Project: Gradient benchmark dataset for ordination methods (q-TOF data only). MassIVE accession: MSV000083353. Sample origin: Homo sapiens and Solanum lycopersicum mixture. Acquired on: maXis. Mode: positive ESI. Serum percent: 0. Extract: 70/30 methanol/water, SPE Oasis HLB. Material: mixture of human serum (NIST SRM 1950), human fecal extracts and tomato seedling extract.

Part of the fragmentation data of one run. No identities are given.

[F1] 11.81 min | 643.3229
135.119 96
145.094 100
149.001 98
219.215 94

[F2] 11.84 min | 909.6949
104.106 100
187.149 82
339.950 80

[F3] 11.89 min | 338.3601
81.069 13
83.085 14
93.070 37
95.085 54
97.066 48
97.101 62
100.076 81
107.086 90
109.101 68
111.080 59
111.117 25
114.091 61
121.101 71
123.116 25
125.096 50
128.107 22
135.117 100
139.111 51
142.122 17
149.132 61
153.127 24
156.138 12
163.150 38
167.141 12
177.162 19
181.157 15
184.170 15
191.179 25
198.185 18
205.194 12
212.201 12
233.229 21
247.243 20
296.332 38
303.307 38
321.316 33

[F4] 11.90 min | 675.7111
95.087 5
97.100 5
109.102 3
111.079 3
111.116 5
114.091 5
121.101 3
125.096 3
125.133 3
128.108 3
135.116 6
139.114 3
142.122 5
149.133 6
153.128 4
156.138 4
163.149 4
170.154 4
177.163 3
184.073 3
184.171 4
198.185 4
209.190 3
212.199 5
219.210 3
226.215 3
254.247 3
268.265 4
282.279 3
303.304 19
304.309 4
321.315 30
322.318 7
338.342 100
339.346 25
340.347 3

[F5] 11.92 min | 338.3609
81.069 15
83.086 18
86.061 17
91.055 13
93.070 50
95.086 83
97.065 61
97.101 71
100.075 70
107.085 84
109.101 58
111.081 68
111.117 38
114.090 61
121.100 67
123.116 17
125.096 35
128.107 34
135.116 100
136.121 12
139.111 35
142.123 23
149.132 57
153.128 22
156.139 10
163.150 29
167.143 12
170.152 12
177.164 33
184.169 14
191.180 17
198.185 13
205.195 12
296.331 33
303.306 28
321.316 34

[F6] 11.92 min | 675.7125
95.085 3
97.101 4
109.101 3
111.081 2
111.116 5
114.092 5
121.101 4
123.116 3
125.096 2
125.133 2
128.106 4
135.116 7
139.112 4
142.122 3
149.133 6
153.129 2
156.139 4
163.148 4
170.153 3
177.164 4
184.171 5
191.179 3
198.187 4
212.202 4
226.217 4
240.234 3
254.249 3
268.264 3
282.278 3
303.306 18
304.309 5
321.317 30
322.319 6
338.343 100
339.346 23
340.351 2

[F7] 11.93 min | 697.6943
109.099 2
130.056 2
243.210 1
248.239 3
260.238 5
261.242 2
277.214 1
278.249 2
360.257 2
360.323 100
361.329 19
362.333 3
516.491 1

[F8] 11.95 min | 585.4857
95.085 35
107.086 39
109.100 40
119.085 40
121.099 59
133.101 74
135.118 59
145.103 61
147.115 76
149.129 42
159.119 43
161.126 33
171.119 28
173.132 71
175.148 32
185.132 32
187.149 54
189.165 39
199.147 30
201.164 36
213.164 37
215.176 73
217.195 30
233.187 51
247.204 31
259.203 33
261.223 57
263.236 31
285.222 34
307.227 100
308.227 29
335.257 90
475.391 27
493.407 57
567.439 67
568.441 39

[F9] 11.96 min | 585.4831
93.068 36
95.085 64
107.086 33
109.100 68
119.085 47
121.101 62
123.116 38
131.086 49
133.102 74
135.117 100
145.100 72
147.117 77
149.131 59
157.102 33
159.118 74
161.133 77
171.116 57
173.134 84
175.149 56
187.148 76
189.165 47
201.163 40
203.178 37
213.163 47
215.179 74
231.175 44
233.192 50
259.207 60
261.222 67
307.227 91
313.252 31
335.258 97
493.405 46
511.415 49
567.441 86
568.447 52

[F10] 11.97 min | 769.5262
121.100 3
127.039 3
185.042 3
203.055 3
243.085 4
307.228 8
308.234 3
335.259 4
469.284 4
491.263 100
492.266 25
493.265 5
519.294 50
520.298 13
521.307 3

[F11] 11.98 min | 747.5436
93.069 8
107.085 9
109.101 13
119.086 8
121.102 16
131.086 10
133.101 15
135.116 19
145.101 11
147.116 16
149.133 12
157.102 6
159.116 15
161.132 9
163.147 8
171.118 6
173.132 11
185.133 7
187.148 8
189.161 6
199.150 5
213.163 8
215.179 20
231.174 7
233.191 13
259.205 9
261.222 21
307.227 100
308.229 20
309.245 6
335.259 62
336.261 12
369.241 6
567.441 8
585.453 26
586.450 11

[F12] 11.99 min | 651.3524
459.215 5
460.217 2
473.229 3
474.249 2
485.233 1
486.211 2
503.245 2
504.221 1
505.235 2
513.224 2
514.230 2
515.226 1
519.230 1
531.235 2
545.253 3
546.270 2
549.284 6
550.295 1
559.174 2
559.271 100
560.274 35
561.276 7
562.275 2
577.277 12
578.288 3
579.289 1
587.267 21
588.271 9
589.268 1
591.296 5
592.295 3
605.279 1
619.293 61
620.298 25
621.300 4
623.322 1

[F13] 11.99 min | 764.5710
95.084 7
109.098 11
119.086 10
121.099 14
123.115 8
133.099 7
135.117 23
147.116 10
149.131 11
159.116 14
163.145 8
173.136 9
184.074 12
189.165 8
215.178 22
216.183 6
231.175 8
233.189 20
259.205 7
261.225 27
262.228 8
307.228 100
308.233 19
309.242 7
335.260 95
336.264 22
337.269 7
469.274 6
491.264 18
519.292 14
521.425 5
567.436 18
568.446 6
585.441 8
653.477 6
654.484 5

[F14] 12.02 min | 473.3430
95.082 4
131.085 5
159.117 4
249.070 54
250.075 8
305.133 74
306.129 16
307.112 3
361.121 6
361.195 100
362.198 24
417.252 4
418.260 4
471.312 4

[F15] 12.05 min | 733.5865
119.089 4
124.997 4
133.101 4
135.115 5
149.100 7
149.132 6
158.080 6
161.097 4
161.129 8
175.146 5
177.126 5
181.095 4
184.075 25
185.143 5
199.151 5
201.162 7
202.170 5
203.143 4
211.151 7
215.177 23
224.126 4
229.158 12
229.199 6
277.179 6
278.168 5
280.200 4
292.192 5
304.249 4
321.258 18
322.256 4
332.231 4
335.253 5
339.270 36
340.262 7
414.300 100
415.304 22

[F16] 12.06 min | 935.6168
307.226 6
312.265 6
497.306 7
657.336 17
658.337 6
681.300 5
681.356 10
682.360 7
769.315 8
769.378 10
769.483 100
770.499 35
771.486 6
933.194 11

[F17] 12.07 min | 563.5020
95.086 17
99.077 5
108.080 5
109.069 6
109.100 22
121.103 11
123.115 9
131.087 9
133.100 13
135.117 21
136.111 6
145.102 9
147.119 11
149.132 12
159.110 7
163.109 5
173.132 18
184.113 11
187.150 7
189.172 6
205.199 10
215.182 63
216.182 10
224.118 5
233.189 40
234.193 9
239.243 5
257.258 5
307.228 54
308.229 14
313.273 100
314.280 18
315.280 5
404.332 8

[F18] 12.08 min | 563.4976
81.069 4
93.067 5
95.085 10
105.070 12
107.083 9
109.100 8
117.073 4
121.101 18
122.105 5
123.118 14
131.083 7
133.105 16
135.117 22
136.121 5
137.127 5
145.102 11
147.113 6
149.132 17
151.109 5
159.118 15
173.134 11
174.134 8
205.193 22
215.181 53
216.185 8
233.191 40
234.197 12
239.233 4
257.251 5
289.214 7
307.227 61
308.235 8
309.233 4
313.275 100
314.276 13
545.458 7

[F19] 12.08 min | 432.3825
123.114 2
135.079 4
135.114 1
141.115 1
149.059 2
150.074 3
151.076 20
152.082 7
157.103 2
163.080 5
163.112 2
164.084 19
165.091 5
173.092 1
177.083 2
177.097 3
188.080 1
189.092 12
189.129 2
190.097 3
191.108 100
192.111 14
194.096 1
201.129 1
203.108 6
205.124 5
215.142 1
217.130 2
218.129 2
295.302 3

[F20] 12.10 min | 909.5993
135.116 9
234.193 6
283.029 6
308.237 6
311.261 6
313.274 12
335.259 6
365.110 9
405.138 5
491.259 19
492.264 6
653.204 10
653.312 100
654.319 40
655.318 7
659.366 62
660.368 18
661.352 9
747.487 22
747.524 15
748.510 9
749.507 6
769.488 59
770.486 30
771.493 7

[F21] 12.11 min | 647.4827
85.031 3
93.072 3
189.134 4
208.151 3
227.150 4
285.183 5
313.241 4
313.276 9
314.272 3
335.185 100
336.182 16
337.189 5
391.209 57
392.213 13
519.409 5
520.400 3
645.502 4

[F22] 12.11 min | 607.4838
111.042 15
123.112 4
137.059 60
137.131 8
138.063 9
145.099 9
147.112 5
161.106 4
165.091 6
175.110 9
180.108 5
187.111 7
193.117 5
203.183 20
221.195 6
231.173 20
241.156 7
249.186 19
277.180 100
278.186 12
295.187 7
313.277 22
314.278 8
351.223 8
424.350 5
590.456 7
605.464 6
605.511 4

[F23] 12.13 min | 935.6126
109.100 25
221.155 19
347.103 25
353.246 19
491.279 20
508.100 19
655.347 22
681.354 43
682.346 26
769.483 100
770.492 57

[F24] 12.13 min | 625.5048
245.937 1
269.937 1
289.939 2
290.926 1
291.939 1
329.958 1
331.957 3
333.952 1
351.961 2
393.971 5
394.969 1
413.974 2
415.971 2
455.986 3
457.983 1
475.991 4
477.991 7
478.992 2
540.006 16
541.011 5
542.010 1
558.018 5
559.025 2
622.029 100
622.932 1
623.033 48

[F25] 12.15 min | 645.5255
109.102 30
183.041 27
207.137 34
285.129 28
333.207 40
335.201 34
391.201 39
519.401 100
520.394 31
599.504 29
643.381 29
643.454 64

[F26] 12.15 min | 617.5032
123.080 9
204.979 12
269.950 10
284.814 11
287.948 10
289.931 13
290.924 23
317.211 16
331.951 12
333.943 11
335.226 40
336.217 17
339.249 25
349.958 9
393.972 22
395.963 13
415.972 16
455.988 25
458.005 9
475.991 35
477.994 50
478.979 10
491.318 10
494.023 10
540.005 100
558.015 46
561.280 24

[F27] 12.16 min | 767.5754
107.048 19
121.102 11
127.076 12
131.088 13
145.105 21
147.118 17
184.073 31
205.155 14
219.177 99
220.179 14
229.196 23
243.210 11
257.191 21
261.208 11
275.204 50
276.205 25
293.211 14
307.227 26
313.271 62
314.276 30
339.268 10
349.209 11
349.249 27
491.257 80
492.222 11
492.268 22
519.288 42
567.438 16
583.410 12
587.463 100
588.468 37
589.488 21
601.439 12
653.479 34
654.474 12
765.557 11

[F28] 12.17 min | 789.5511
177.132 6
184.073 100
186.081 12
219.174 13
284.813 8
295.204 6
315.185 7
335.257 6
339.239 9
357.277 16
383.333 7
497.309 25
498.318 13
533.271 26
534.288 11

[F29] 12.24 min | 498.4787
97.102 2
109.104 3
115.941 1
155.144 2
184.890 2
196.205 21
197.209 4
208.207 100
209.210 16
226.219 13
227.219 3
233.159 2
451.427 1

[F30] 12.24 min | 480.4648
81.068 4
184.888 4
196.206 21
197.207 9
208.206 100
209.207 10
226.220 7

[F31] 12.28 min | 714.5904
121.099 2
133.101 1
233.228 4
234.230 1
245.226 5
250.254 12
251.253 2
254.250 2
262.254 100
263.256 20
264.264 3
272.259 6
280.263 12
281.267 2
504.477 3
505.485 2
516.478 14
517.481 5
518.491 5
519.499 1
534.489 9
535.493 4
696.546 4
697.547 1

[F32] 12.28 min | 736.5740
184.074 37
482.309 100
554.515 88
555.509 61
556.469 47
623.425 62
624.441 45
627.459 69

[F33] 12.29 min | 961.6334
121.104 9
335.258 8
338.275 10
347.099 12
365.108 19
373.203 8
519.296 15
616.361 8
681.349 88
682.354 19
683.371 100
684.287 8
684.372 24
735.517 18
736.528 37
737.542 8
799.434 10
799.554 15
800.537 8

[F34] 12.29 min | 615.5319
93.069 18
95.084 40
107.085 17
109.100 45
119.086 20
121.100 38
123.116 24
135.117 36
137.130 14
145.100 24
147.118 17
149.132 38
151.149 21
159.116 16
161.134 24
163.148 19
173.134 33
175.150 17
177.163 17
203.178 14
231.213 18
259.205 18
261.220 49
262.232 16
303.231 14
313.260 18
333.243 13
335.260 66
336.266 15
337.274 100
338.279 18
399.360 14
523.456 19
541.463 16
597.491 50
598.493 33

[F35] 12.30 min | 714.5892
121.100 1
233.227 5
245.226 4
250.252 11
251.255 2
254.248 1
262.253 100
263.256 19
264.263 2
272.259 5
273.262 1
280.264 13
281.266 3
504.478 3
505.482 1
516.477 14
517.481 5
518.491 4
519.497 1
534.488 10
535.493 4
696.538 3
697.546 1

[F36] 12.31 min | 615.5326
93.070 23
95.085 46
107.087 31
109.102 53
119.084 23
121.100 40
123.117 35
131.089 23
133.100 49
135.119 42
145.100 44
147.118 51
149.133 66
159.117 22
161.130 40
163.148 38
173.134 51
175.147 32
182.047 22
187.148 25
189.164 26
201.159 20
203.179 21
259.209 32
261.221 72
287.235 19
317.244 20
335.256 99
336.259 24
337.273 100
338.277 50
339.284 22
523.444 27
541.458 26
597.482 65
598.479 35

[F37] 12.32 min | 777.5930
93.069 8
95.086 7
105.071 8
107.092 8
109.101 10
119.086 11
123.117 8
133.101 14
135.120 7
147.119 17
149.131 10
161.133 11
163.110 9
163.152 8
173.135 16
184.076 22
245.232 14
259.206 8
261.226 27
262.227 8
263.237 7
291.236 7
303.236 7
335.215 12
335.258 56
336.260 21
337.277 100
338.275 16
339.289 6
369.241 13
371.265 7
597.487 23
615.505 20
616.492 15
653.477 10
667.453 12

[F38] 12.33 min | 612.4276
95.083 5
107.082 7
109.100 8
119.085 7
121.102 7
131.085 7
133.101 7
135.116 6
145.101 7
147.118 7
149.134 8
161.131 6
163.150 10
173.134 6
182.050 100
183.050 8
189.164 7
194.048 20
196.065 25
201.163 6
243.208 8
250.114 27
251.111 5
261.222 9
273.218 6
335.257 13
337.275 13
339.282 5
496.312 5
523.444 5
541.462 8
544.333 36
545.334 13
556.332 37
557.335 11
597.488 13

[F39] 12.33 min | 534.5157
95.084 5
133.104 4
147.116 4
183.194 4
250.252 15
251.255 6
262.254 100
263.258 21
280.263 34
531.339 4

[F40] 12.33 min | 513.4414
228.229 18
256.267 94
257.266 30
262.254 66
283.260 100
284.267 18
